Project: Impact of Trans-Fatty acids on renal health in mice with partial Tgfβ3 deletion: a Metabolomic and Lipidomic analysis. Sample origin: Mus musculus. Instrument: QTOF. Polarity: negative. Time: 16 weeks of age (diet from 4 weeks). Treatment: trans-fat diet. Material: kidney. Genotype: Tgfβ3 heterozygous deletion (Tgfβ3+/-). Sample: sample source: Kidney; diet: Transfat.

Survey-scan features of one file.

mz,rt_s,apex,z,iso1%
102.949,37,4.4e4,1,4
158.979,37,1.8e4,-,-
58.959,37,1.3e4,-,-
304.910,37,1.0e4,-,-
336.860,37,9.6e3,-,-
217.861,37,9.4e3,-,-
173.871,37,8.8e3,-,-
352.855,37,6.6e3,-,-
129.881,37,5.5e3,-,-
92.920,37,5.0e3,-,-
320.887,37,5.0e3,-,-
218.869,37,4.1e3,-,-
159.981,37,4.0e3,-,-
174.878,37,4.0e3,-,-
136.910,37,3.9e3,-,-
335.862,37,3.7e3,-,-
100.953,37,3.5e3,-,-
288.936,37,3.4e3,-,-
160.989,37,3.2e3,-,-
262.859,37,3.2e3,-,-
117.001,37,3.1e3,-,-
146.939,38,3.9e4,1,4
190.929,38,2.6e4,1,6
114.989,38,1.4e4,1,15
307.856,38,1.2e4,1,11
101.950,38,7.0e3,-,-
606.039,38,5.6e3,1,60
339.988,38,4.1e3,-,-
160.977,38,3.4e3,-,-
132.960,38,3.4e3,-,-
263.866,38,3.3e3,-,-
458.002,39,2.0e4,1,35
532.021,39,1.1e4,1,42
102.934,39,5.3e3,-,-
189.932,39,3.6e3,-,-
248.960,40,3.6e4,-,-
235.926,40,9.8e3,-,-
226.966,40,3.3e3,-,-
112.986,41,1.3e5,1,2
264.935,41,1.4e4,-,-
131.083,41,3.1e3,-,-
134.048,42,2.2e5,-,-
168.028,42,5.8e4,-,-
266.089,42,2.2e4,-,-
191.995,42,1.5e4,-,-
107.036,42,1.4e4,-,-
184.002,42,1.3e4,-,-
145.062,42,1.3e4,-,-
335.061,42,6.4e3,-,-
154.062,42,6.2e3,-,-
88.040,42,5.9e3,-,-
180.066,42,4.4e3,-,-
100.041,42,3.8e3,-,-
146.046,43,4.7e4,1,6
102.056,43,3.4e4,-,-
243.063,43,3.1e4,-,-
302.067,43,1.5e4,-,-
179.056,43,1.3e4,-,-
293.043,43,1.1e4,-,-
142.998,43,1.0e4,-,-
396.127,43,9.6e3,-,-
110.025,43,6.8e3,-,-
93.046,43,5.6e3,-,-
414.071,43,5.3e3,-,-
341.109,43,5.0e3,-,-
309.016,43,3.9e3,-,-
225.986,43,3.8e3,-,-
59.014,43,3.6e3,-,-
124.008,44,9.5e5,1,2
267.074,44,1.1e5,1,11
271.004,44,6.0e4,1,9
135.032,44,3.7e4,-,-
128.035,44,3.5e4,1,7
214.049,44,3.2e4,-,-
151.026,44,2.1e4,-,-
181.966,44,2.1e4,-,-
286.979,44,2.0e4,-,-
193.036,44,1.8e4,-,-
377.086,44,1.7e4,-,-
282.085,44,1.1e4,1,15
303.922,44,1.0e4,-,-
132.030,44,1.0e4,-,-
233.861,44,1.0e4,-,-
92.928,44,9.2e3,-,-
466.124,44,8.7e3,-,-
108.020,44,8.4e3,-,-
139.985,44,7.7e3,-,-
111.020,44,7.2e3,-,-
140.012,44,7.1e3,-,-
235.858,44,7.0e3,-,-
94.925,44,6.5e3,-,-
305.919,44,6.4e3,-,-
113.025,44,5.5e3,-,-
325.033,44,5.1e3,-,-
379.084,44,4.9e3,1,34
340.034,44,4.8e3,-,-
106.981,44,4.4e3,-,-
356.099,44,3.8e3,-,-
249.022,44,3.7e3,-,-
361.046,44,3.5e3,-,-
99.009,44,3.4e3,-,-
166.866,44,3.4e3,-,-
367.926,44,3.2e3,-,-
160.843,45,7.4e5,-,-
162.840,45,6.5e5,-,-
197.809,45,4.6e5,-,-
195.812,45,3.5e5,-,-
164.836,45,2.1e5,-,-
199.806,45,2.1e5,-,-
201.802,45,4.2e4,-,-
158.847,45,3.7e4,-,-
166.833,45,2.1e4,-,-
193.816,45,1.7e4,-,-
161.843,45,1.5e4,-,-
163.840,45,1.4e4,-,-
218.104,45,8.9e3,1,11
198.808,45,8.1e3,-,-
196.811,45,6.5e3,-,-
167.022,45,5.2e3,-,-
200.805,45,4.6e3,-,-
203.799,45,3.6e3,-,-
165.837,45,3.5e3,-,-
253.051,45,3.1e3,-,-
383.111,45,3.1e3,-,-
125.873,46,1.9e5,-,-
127.870,46,1.2e5,-,-
381.111,46,3.6e4,-,-
360.072,46,2.5e4,1,14
129.867,46,2.0e4,-,-
337.045,46,1.9e4,1,14
123.878,46,1.2e4,-,-
143.865,46,1.1e4,-,-
177.845,46,1.0e4,-,-
179.842,46,8.9e3,-,-
181.838,46,4.2e3,-,-
290.874,46,3.7e3,-,-
242.081,47,2.0e5,1,8
185.875,47,3.3e4,1,20
89.025,47,1.8e4,-,-
141.868,47,1.7e4,-,-
292.072,47,1.5e4,1,10
168.043,47,1.4e4,-,-
152.996,47,1.4e4,-,-
184.879,47,8.7e3,-,-
149.899,47,7.5e3,-,-
229.883,47,5.8e3,-,-
126.880,47,5.7e3,-,-
215.887,47,5.6e3,-,-
168.872,47,4.9e3,-,-
289.906,47,4.7e3,-,-
288.877,47,4.3e3,-,-
170.869,47,4.2e3,-,-
650.139,47,3.9e3,-,-
159.843,47,3.7e3,-,-
189.869,47,3.3e3,-,-
231.879,47,3.2e3,-,-
128.877,47,3.2e3,-,-
955.972,48,1.8e4,1,22
346.128,48,1.1e4,1,14
219.846,48,6.4e3,-,-
245.043,48,6.0e3,-,-
442.126,48,5.5e3,-,-
363.926,48,5.0e3,1,27
660.169,48,4.9e3,1,38
157.845,48,4.7e3,-,-
200.881,48,4.5e3,-,-
93.035,48,4.5e3,-,-
273.910,48,4.4e3,-,-
187.098,48,4.3e3,-,-
171.007,48,3.7e3,-,-
291.903,48,3.3e3,-,-
148.909,48,3.1e3,-,-
273.038,49,7.8e4,1,9
185.022,49,5.3e4,1,4
110.985,49,2.8e4,-,-
78.959,49,8.3e3,-,-
187.042,49,7.8e3,-,-
121.029,49,7.3e3,-,-
115.021,49,5.7e3,-,-
794.949,49,5.4e3,1,19
178.921,49,4.7e3,-,-
730.954,49,4.5e3,1,19
241.012,49,3.9e3,-,-
302.101,50,3.6e4,1,11
213.056,50,1.0e4,-,-
230.986,51,7.5e3,-,-
134.865,51,3.3e3,-,-
376.191,51,3.2e3,-,-
130.993,52,5.1e3,-,-
317.082,52,4.5e3,1,30
311.084,52,3.1e3,-,-
514.285,53,1.0e4,1,31
409.109,53,5.7e3,1,39
197.061,53,3.7e3,1,21
215.052,53,3.4e3,-,-
280.983,54,6.4e3,-,-
251.096,54,4.0e3,-,-
126.996,55,7.0e4,1,6
262.971,55,6.3e3,-,-
288.971,55,3.6e3,-,-
465.980,55,3.6e3,1,44
146.939,57,6.4e3,-,-
190.929,57,5.1e3,-,-
264.966,57,3.9e3,-,-
92.994,58,5.5e3,-,-
347.093,58,3.8e3,1,27
136.984,59,1.3e4,-,-
178.978,60,5.1e3,-,-
180.974,61,1.2e4,-,-
458.003,61,7.1e3,-,-
383.983,62,2.3e4,-,-
180.988,62,6.1e3,-,-
154.975,62,3.7e3,-,-
289.087,63,9.5e3,1,25
294.994,63,4.8e3,-,-
134.988,65,5.2e3,-,-
338.984,66,5.5e3,-,-
309.964,72,7.1e3,-,-
311.223,72,3.5e3,1,23
255.011,73,8.2e3,1,17
329.030,78,9.6e3,-,-
226.998,81,4.4e3,-,-
385.982,82,3.5e3,-,-
417.229,83,1.7e4,1,24
252.997,83,4.2e3,-,-
384.984,84,6.2e3,-,-
265.148,86,1.5e5,1,14
96.960,86,2.9e4,-,-
206.988,86,4.6e3,-,-
297.153,92,3.1e4,1,21
309.175,97,6.9e4,1,16
265.156,99,2.3e4,1,14
295.228,99,7.2e3,1,17
666.060,100,3.3e4,1,45
353.201,103,3.8e4,1,20
275.169,103,3.1e3,-,-
277.185,104,3.8e3,-,-
397.227,106,2.1e4,1,19
220.976,106,3.9e3,-,-
441.253,107,1.0e4,1,22
379.157,107,3.3e3,-,-
311.169,108,1.3e5,1,19
485.279,108,4.7e3,1,34
183.012,108,3.5e3,-,-
297.244,110,7.1e3,1,22
293.180,119,7.7e4,1,14
507.273,127,3.4e3,1,32
325.185,128,1.5e5,1,17
393.172,128,3.9e3,1,22
183.012,128,3.5e3,-,-
303.233,132,3.6e3,1,33
564.331,135,2.2e4,1,31
337.206,136,2.7e4,1,18
588.331,136,1.8e4,1,29
524.279,139,4.2e4,1,27
500.279,142,5.3e4,1,27
476.279,142,8.8e3,1,27
568.266,142,3.3e3,1,30
612.331,145,1.8e4,1,33
381.232,145,1.5e4,1,20
452.278,146,3.9e3,1,28
504.310,149,3.8e3,1,30
425.258,150,8.1e3,1,20
469.284,152,4.1e3,1,24
339.201,153,7.3e4,1,19
590.345,155,3.1e3,-,-
452.279,159,2.6e4,1,24
736.138,159,1.5e4,1,54
656.377,159,4.2e3,1,35
540.332,167,5.6e4,1,27
480.310,167,9.7e3,1,28
321.211,170,8.2e3,1,17
478.295,179,2.6e4,1,26
685.402,183,3.5e3,1,40
566.347,189,1.0e4,1,30
436.284,193,9.7e3,1,20
642.399,197,4.5e3,1,33
206.988,200,3.9e3,-,-
599.320,209,7.0e3,1,32
480.310,212,6.5e3,1,24
526.352,214,4.8e3,1,30
462.299,216,6.0e3,1,31
500.208,220,3.6e3,1,38
327.233,229,1.3e4,1,25
610.373,230,7.1e3,1,35
480.310,231,4.6e4,1,25
303.233,233,1.4e4,1,23
279.233,234,5.2e3,1,20
568.363,244,2.4e4,1,32
508.341,246,3.4e3,1,42
281.010,251,7.9e3,1,19
206.988,254,3.8e3,-,-
391.209,264,6.6e3,1,24
255.233,265,5.4e3,1,15
417.209,265,4.1e3,1,23
432.182,265,4.0e3,1,30
446.162,265,3.4e3,1,27
401.163,265,3.3e3,1,24
524.300,276,1.1e4,1,33
464.315,279,4.4e3,1,38
206.988,286,3.5e3,-,-
417.225,294,3.3e3,1,25
281.249,296,5.3e3,1,22
502.224,300,6.1e3,1,33
465.305,335,3.6e4,1,28
419.240,376,3.2e3,1,25
283.264,377,4.6e3,1,26
224.965,404,3.4e3,-,-
206.988,438,3.2e3,-,-
355.029,486,1.1e4,-,-
375.951,496,3.9e3,-,-
254.937,502,3.4e3,-,-
206.988,518,3.4e3,-,-
373.954,519,8.4e3,-,-
328.956,528,3.8e3,-,-
447.975,557,3.6e3,-,-
547.322,566,2.5e4,1,34
566.247,566,1.7e4,1,34
556.218,566,1.6e4,1,31
521.323,566,1.1e4,1,32
930.940,566,5.1e3,1,25
576.276,566,3.3e3,1,34
994.936,567,1.4e4,1,23
559.218,568,3.5e3,-,-
116.929,569,1.0e4,-,-
304.914,572,3.1e3,-,-
174.956,597,1.4e4,-,-
329.030,600,4.4e3,1,29
776.499,605,1.5e4,1,49
904.599,610,4.9e3,1,56
281.009,620,6.6e3,-,-
355.029,636,9.4e3,-,-
255.010,651,3.4e3,-,-
922.610,653,3.6e3,1,58
373.954,660,9.5e3,-,-
1068.668,668,3.1e3,1,61
906.615,683,6.4e3,1,54
778.514,684,1.9e4,1,50
745.551,692,3.0e4,1,44
447.975,692,3.7e3,-,-
769.502,700,3.2e3,1,57
375.951,707,4.4e3,-,-
328.956,715,4.3e3,-,-
744.562,727,3.5e3,-,-
580.495,733,1.6e4,1,41
299.935,747,3.5e3,-,-
384.984,751,6.0e3,-,-
760.492,754,6.1e3,1,55
883.537,755,6.0e3,1,56
532.021,755,4.2e3,-,-
688.548,755,3.9e3,-,-
893.493,755,3.4e3,-,-
747.568,757,2.9e5,1,41
815.553,757,2.2e4,1,45
687.545,758,9.1e3,-,-
892.489,758,4.2e3,-,-
458.003,759,6.5e3,-,-
712.492,761,3.6e3,1,43
606.040,762,3.2e3,-,-
736.492,764,1.1e4,1,47
771.517,775,3.5e3,1,52
254.937,778,3.7e3,-,-
750.530,780,5.3e3,-,-
881.518,785,2.1e4,1,49
848.544,785,3.1e3,-,-
786.508,792,1.1e4,1,49
833.518,792,1.0e4,1,47
824.544,793,3.8e3,1,53
857.518,795,3.4e4,1,52
800.544,799,6.1e3,-,-
99.926,804,1.4e4,-,-
801.547,804,3.2e3,-,-
582.511,806,5.5e4,1,36
681.427,806,7.7e3,1,43
599.501,806,3.1e3,1,41
809.551,807,4.5e3,-,-
572.481,807,3.7e3,1,38
536.505,807,3.7e3,1,37
874.559,808,8.3e3,1,57
671.398,808,4.8e3,1,41
808.549,810,8.8e3,-,-
750.581,811,4.3e3,1,27
125.873,818,7.4e3,-,-
778.552,818,3.5e3,1,25
776.545,821,2.4e4,1,45
127.870,821,5.0e3,-,-
830.495,824,1.3e4,1,48
898.482,824,3.5e3,1,56
762.510,825,1.5e5,1,43
809.522,825,9.0e3,1,52
714.508,830,3.4e4,1,43
986.534,831,5.2e3,1,55
850.563,832,3.1e5,1,48
918.547,832,1.9e4,1,47
834.564,832,7.9e3,1,53
738.510,834,3.0e5,1,42
859.533,834,6.6e3,1,57
883.431,834,3.6e3,-,-
884.436,834,3.4e3,-,-
806.495,835,2.0e4,1,48
